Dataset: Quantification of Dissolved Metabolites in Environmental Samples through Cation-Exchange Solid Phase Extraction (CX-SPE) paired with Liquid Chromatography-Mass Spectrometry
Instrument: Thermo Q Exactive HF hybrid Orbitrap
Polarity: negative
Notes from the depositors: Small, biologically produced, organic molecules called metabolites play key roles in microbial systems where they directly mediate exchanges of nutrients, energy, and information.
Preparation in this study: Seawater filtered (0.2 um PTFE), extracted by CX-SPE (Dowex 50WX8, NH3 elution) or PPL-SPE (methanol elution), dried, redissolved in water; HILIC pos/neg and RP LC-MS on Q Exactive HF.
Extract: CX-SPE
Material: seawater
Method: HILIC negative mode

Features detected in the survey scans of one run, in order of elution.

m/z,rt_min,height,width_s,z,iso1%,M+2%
152.082,0.72,3.8e4,11,-,-,-
61.116,0.77,1.7e5,32,-,-,-
238.128,0.77,6.6e4,80,-,-,-
227.238,0.77,5.5e4,8,-,-,-
154.087,0.79,1.3e5,85,-,-,-
162.959,0.79,6.5e4,44,-,-,-
61.005,0.79,5.5e4,12,-,-,-
170.072,0.79,4.6e4,7,-,-,-
421.170,0.79,4.0e4,45,-,-,-
61.010,0.79,3.7e4,14,-,-,-
261.113,0.80,3.6e4,23,-,-,-
182.047,0.82,4.6e4,25,-,-,-
61.001,0.83,2.8e5,11,-,-,-
90.009,0.83,2.4e5,6,-,-,-
116.024,0.83,1.8e5,8,-,-,-
146.046,0.83,4.7e4,5,-,-,-
159.030,0.83,4.4e4,24,-,-,-
149.054,0.83,4.1e4,17,-,-,-
164.057,0.83,4.1e4,16,-,-,-
172.051,0.83,3.9e4,5,-,-,-
79.029,0.85,9.7e4,25,-,-,-
101.035,0.85,4.4e4,26,-,-,-
215.093,0.85,3.9e4,17,-,-,-
198.954,0.85,3.8e4,13,-,-,-
69.008,0.87,1.6e5,5,-,-,-
76.987,0.87,1.2e5,10,-,-,-
104.024,0.87,1.1e5,10,-,-,-
94.004,0.87,6.6e4,9,-,-,-
212.133,0.87,6.3e4,4,-,-,-
76.003,0.87,5.6e4,19,-,-,-
137.071,0.87,5.4e4,24,-,-,-
83.043,0.87,4.6e4,19,-,-,-
115.014,0.87,4.2e4,5,-,-,-
223.074,0.87,4.1e4,5,-,-,-
96.008,0.88,1.4e5,58,-,-,-
337.907,0.88,1.2e5,78,-,-,-
339.905,0.88,5.3e4,76,-,-,-
136.991,0.90,6.6e4,10,-,-,-
116.933,0.91,1.8e5,80,-,-,-
115.075,0.93,1.5e5,58,-,-,-
